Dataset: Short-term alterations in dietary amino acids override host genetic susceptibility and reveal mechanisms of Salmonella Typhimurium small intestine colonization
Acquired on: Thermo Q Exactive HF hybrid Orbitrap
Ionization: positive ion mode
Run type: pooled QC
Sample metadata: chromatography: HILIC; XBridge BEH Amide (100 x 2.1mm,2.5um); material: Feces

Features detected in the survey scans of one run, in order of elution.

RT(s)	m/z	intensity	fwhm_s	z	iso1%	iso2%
303	513.2376	6.9e5	5	1	31	-
303	132.4872	4.9e5	7	-	-	-
303	578.2969	4.7e5	3	1	33	-
303	358.1970	6.6e5	8	1	23	-
303	131.7182	5.2e5	6	-	-	-
303	157.1085	8.3e5	6	-	-	-
303	470.2972	8.3e5	8	1	31	-
303	285.1207	6.7e5	8	1	19	-
303	794.4828	6.5e5	5	1	45	-
304	302.1498	1.6e6	7	1	20	11
304	403.2185	1.4e6	5	1	22	-
304	663.3882	1.2e6	6	-	-	-
304	534.2957	5.8e5	5	1	38	-
304	294.1058	5.4e5	5	1	17	-
304	176.0918	5.2e5	4	-	-	-
304	123.0552	4.6e5	5	-	-	-
305	281.1495	2.8e6	4	1	16	-
305	549.3203	1.8e6	7	1	35	-
305	456.2814	6.6e5	9	-	-	-
305	664.3914	5.4e5	5	-	-	-
305	532.2937	4.5e5	9	-	-	-
305	249.1267	2.9e6	4	-	-	-
305	272.1239	4.5e5	6	-	-	-
306	650.3845	9.0e5	5	1	33	-
306	443.1159	6.9e5	5	1	18	-
306	421.1338	6.4e5	6	1	20	-
306	553.3343	6.1e5	8	-	-	-
306	112.0504	2.2e6	2	-	-	-
306	244.0928	2.0e6	6	1	13	-
306	266.0747	6.0e5	5	1	13	-
306	283.0900	1.7e6	5	1	12	-
306	381.2106	5.9e5	5	-	-	-
306	360.1915	5.1e5	46	-	-	-
307	366.2022	5.9e5	7	-	-	-
308	261.1081	2.2e6	6	1	12	-
308	392.2025	1.2e6	6	-	-	-
308	391.2010	5.1e5	5	-	-	-
308	229.1547	3.8e6	4	-	-	-
308	172.1080	2.0e6	1	-	-	-
308	118.0862	1.9e6	4	-	-	-
308	587.1581	1.6e6	5	1	25	-
308	148.0604	5.8e5	6	-	-	-
309	172.1081	2.2e6	2	1	8	-
309	713.4553	2.0e6	5	1	36	9
309	255.1586	5.9e5	7	-	-	-
309	565.1758	1.9e6	6	1	27	6
309	255.1644	3.6e6	7	1	4	-
309	433.1339	8.5e5	6	1	20	-
310	447.0920	6.1e5	6	1	24	-
310	587.1376	4.9e5	7	1	27	-
310	111.0552	5.8e5	12	-	-	-
312	145.1085	1.4e6	2	-	-	-
312	259.1288	5.0e5	5	-	-	-
312	74.0964	3.4e6	21	-	-	-
312	118.0862	2.1e6	2	-	-	-
312	531.3099	1.1e6	6	1	30	-
312	727.8431	5.4e5	4	2	79	-
313	494.8116	2.4e6	1	-	-	-
313	145.1085	1.5e6	4	1	6	-
313	513.2993	7.7e5	5	1	32	-
313	470.8116	5.8e5	1	-	-	-
313	453.7848	5.4e5	1	-	-	-
313	492.8161	4.4e5	1	-	-	-
314	365.1917	6.6e5	6	-	-	-
314	544.3116	4.8e5	6	1	32	-
314	204.0326	8.0e5	5	1	8	-
314	581.2751	7.1e5	5	1	29	-
314	399.2601	6.2e5	7	1	21	-
314	600.2914	5.7e5	19	-	-	-
314	966.5108	5.0e5	10	-	-	-
314	464.2503	4.3e5	7	-	-	-
314	313.1215	1.2e6	4	1	15	6
315	305.0767	1.6e6	5	-	-	-
315	100.0759	7.2e5	5	-	-	-
315	116.0705	5.9e5	23	-	-	-
315	965.5074	8.6e5	10	-	-	-
316	288.1917	1.4e6	7	1	14	-
316	635.3816	8.6e5	4	2	80	-
317	494.8115	6.3e5	1	-	-	-
317	679.3830	6.3e5	9	-	-	-
317	516.2286	5.7e5	5	1	25	-
318	345.2131	1.9e6	8	1	17	-
318	325.1392	1.1e6	6	1	16	-
318	609.2508	8.3e5	5	-	-	-
318	183.0799	8.1e5	6	-	-	-
319	367.1950	5.6e5	8	1	20	-
319	276.1342	8.8e5	8	1	19	-
319	347.0946	6.7e5	5	-	-	-
319	456.2072	5.9e5	4	-	-	-
319	133.0989	5.5e5	4	-	-	-
320	461.2426	9.1e5	7	1	24	-
320	300.1916	8.6e5	12	-	-	-
320	134.1061	6.1e5	6	-	-	-
320	575.3183	4.6e5	4	1	32	-
320	251.1365	4.5e5	6	1	14	-
320	517.2768	8.7e5	4	-	-	-
320	426.1802	6.4e5	6	1	23	-
320	435.1471	6.4e5	4	1	19	-
320	587.2802	4.3e5	5	-	-	-
320	374.2283	4.2e5	8	1	24	-
320	445.2654	4.5e5	6	1	31	-
321	330.2021	5.9e5	13	1	26	-
321	381.2106	5.6e5	4	1	25	-
321	841.4814	5.4e5	8	-	-	-
321	601.2970	4.8e5	8	1	40	-
321	359.2286	2.8e6	4	1	19	-
321	614.3869	5.6e5	4	1	34	-
321	237.1233	2.1e6	4	1	14	-
321	565.2977	1.1e6	4	1	25	-
321	318.2022	8.9e5	15	1	17	-
321	416.2289	6.0e5	6	1	27	-
321	152.0567	9.7e5	6	-	-	-
321	644.3936	9.2e5	4	1	36	12
322	284.0988	1.9e6	6	-	-	-
322	320.1638	6.5e5	4	1	19	-
322	306.0806	4.8e5	5	-	-	-
322	373.2443	4.6e5	5	1	19	-
322	389.2392	5.9e5	8	-	-	-
322	131.1179	9.1e5	6	-	-	-
322	431.2862	4.7e5	4	1	21	-
323	403.2549	2.7e6	4	1	20	-
323	225.1209	1.0e6	5	1	13	-
323	425.2368	8.0e5	4	1	21	-
323	556.2763	5.9e5	5	1	39	-
323	312.1916	5.7e5	11	-	-	-
323	158.1176	1.1e6	6	1	13	-
323	227.1390	6.9e5	7	-	-	-
324	959.5203	6.9e5	4	1	52	20
324	228.1707	7.1e5	5	1	13	-
324	202.1186	1.0e6	9	-	-	-
324	274.1760	9.1e5	4	1	12	-
324	84.9117	7.6e5	3	-	-	-
324	416.2501	6.4e5	4	-	-	-
324	264.1441	5.0e5	4	-	-	-
324	494.8115	1.8e6	1	-	-	-
325	74.0964	3.3e6	3	-	-	-
325	288.1917	1.8e6	3	1	14	-
325	332.2177	4.4e5	9	1	21	-
325	599.3163	9.5e5	3	-	-	-
325	281.1495	8.0e5	4	1	17	-
325	276.1441	4.4e5	4	1	14	-
325	310.1735	4.4e5	2	1	14	-
325	615.2902	2.0e6	2	1	31	5
325	326.1476	1.4e6	1	1	13	6
325	312.1319	9.7e5	1	1	13	-
325	241.0949	9.5e5	2	1	9	-
325	441.2109	8.9e5	1	1	17	-
325	84.9117	8.5e5	2	-	-	-
325	383.1688	4.8e5	1	1	16	-
326	322.0547	4.4e5	2	-	-	-
326	260.0531	5.8e5	8	-	-	-
327	208.0137	4.6e5	3	1	7	14
327	86.0969	3.8e6	3	-	-	-
327	122.9245	1.4e6	1	-	-	-
328	74.0964	3.3e6	1	-	-	-
328	206.8859	6.3e5	1	-	-	-
329	74.0964	3.2e6	1	-	-	-
329	248.1493	9.4e5	5	1	12	-
329	124.9227	8.4e5	2	-	-	-
330	237.1234	6.9e5	5	1	14	-
330	118.0862	2.1e6	1	-	-	-
330	156.0422	1.5e6	1	-	-	-
330	311.1600	5.1e5	7	1	16	-
331	206.8859	3.1e6	5	1	2	24
331	374.8084	7.1e5	5	1	5	38
332	458.7697	1.3e6	5	1	6	42
332	542.7312	1.2e6	5	1	7	47
332	626.6924	6.0e5	5	1	8	55
332	710.6537	4.8e5	5	1	16	68
332	794.6149	4.2e5	5	1	34	74
332	144.1020	1.0e6	2	-	-	-
333	158.0403	2.6e6	1	-	-	-
334	104.0529	5.6e5	1	-	-	-
334	144.1019	2.8e6	2	-	-	-
334	182.0578	5.6e5	4	1	9	-
335	225.9700	3.4e6	2	1	5	13
335	309.9312	6.4e5	3	-	-	-
335	393.8925	5.6e5	3	-	-	-
335	157.0458	3.4e6	2	1	9	7
336	104.0529	2.0e6	2	-	-	-
336	513.2992	1.7e6	6	1	35	6
336	152.0541	1.7e6	5	1	6	-
336	412.9767	7.4e5	3	1	10	30
336	552.2300	5.7e5	4	1	27	-
337	684.3559	1.2e6	6	1	37	-
337	117.7618	8.9e5	5	-	-	-
337	118.4118	8.3e5	5	-	-	-
337	433.2654	5.7e5	4	-	-	-
337	226.1549	2.8e6	6	1	11	-
337	162.1237	5.2e5	6	-	-	-
337	102.0551	4.9e5	5	-	-	-
337	151.0617	2.2e6	5	1	9	-
337	74.0964	3.1e6	3	-	-	-
337	219.0975	5.1e5	4	-	-	-
337	117.7604	4.5e5	6	-	-	-
339	140.0682	1.3e6	4	1	9	-
339	257.1470	1.0e6	3	1	16	-
339	106.0863	5.9e5	2	-	-	-
340	257.0534	1.1e6	3	-	-	-
340	324.1319	1.0e6	2	1	15	-
